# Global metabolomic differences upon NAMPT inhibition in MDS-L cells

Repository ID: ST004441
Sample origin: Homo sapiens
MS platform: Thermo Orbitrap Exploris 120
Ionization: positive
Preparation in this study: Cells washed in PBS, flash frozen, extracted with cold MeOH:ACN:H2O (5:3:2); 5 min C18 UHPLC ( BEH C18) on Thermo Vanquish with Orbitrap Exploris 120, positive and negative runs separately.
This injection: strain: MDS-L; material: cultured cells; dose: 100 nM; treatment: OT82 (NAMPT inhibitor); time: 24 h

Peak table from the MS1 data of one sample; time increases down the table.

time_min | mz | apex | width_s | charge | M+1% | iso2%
4.41 | 292.376 | 2.7e4 | 2 | - | - | -
4.41 | 200.991 | 6.0e4 | 4 | - | - | -
4.41 | 238.928 | 5.1e4 | 8 | - | - | -
4.41 | 172.996 | 4.8e4 | 5 | - | - | -
4.41 | 196.997 | 3.8e4 | 6 | - | - | -
4.41 | 170.469 | 3.6e4 | 2 | - | - | -
4.41 | 190.979 | 2.7e4 | 4 | - | - | -
4.41 | 142.978 | 2.5e4 | 4 | - | - | -
4.42 | 72.937 | 4.0e4 | 3 | - | - | -
4.42 | 130.979 | 3.5e4 | 2 | - | - | -
4.42 | 175.492 | 2.5e4 | 3 | - | - | -
4.42 | 101.011 | 9.6e4 | 4 | - | - | -
4.42 | 224.128 | 2.6e4 | 2 | - | - | -
4.42 | 119.517 | 5.3e4 | 4 | - | - | -
4.42 | 252.937 | 3.6e4 | 2 | - | - | -
4.42 | 128.107 | 3.0e4 | 10 | - | - | -
4.42 | 155.003 | 2.7e4 | 2 | - | - | -
4.42 | 317.900 | 2.6e4 | 2 | - | - | -
4.43 | 113.029 | 6.5e4 | 3 | - | - | -
4.43 | 167.977 | 3.4e4 | 2 | - | - | -
4.43 | 112.021 | 4.6e4 | 5 | - | - | -
4.43 | 87.506 | 3.9e4 | 3 | - | - | -
4.43 | 607.924 | 2.9e4 | 1 | - | - | -
4.43 | 155.987 | 2.6e4 | 5 | - | - | -
4.43 | 167.055 | 2.6e4 | 4 | - | - | -
4.44 | 156.991 | 2.3e5 | 12 | - | - | -
4.44 | 101.011 | 8.6e4 | 3 | - | - | -
4.44 | 173.978 | 3.4e4 | 15 | - | - | -
4.44 | 105.520 | 2.5e5 | 13 | - | - | -
4.44 | 118.029 | 2.6e4 | 4 | - | - | -
4.45 | 74.531 | 3.5e4 | 3 | - | - | -
4.45 | 155.107 | 2.8e4 | 3 | - | - | -
4.45 | 151.937 | 2.6e4 | 9 | - | - | -
4.46 | 115.964 | 3.6e5 | 1 | - | - | -
4.46 | 119.029 | 1.2e5 | 5 | - | - | -
4.46 | 140.070 | 3.3e4 | 12 | - | - | -
4.46 | 122.547 | 3.1e4 | 3 | - | - | -
4.46 | 86.097 | 3.1e4 | 5 | - | - | -
4.46 | 159.006 | 2.8e4 | 4 | - | - | -
4.46 | 112.520 | 8.7e4 | 2 | - | - | -
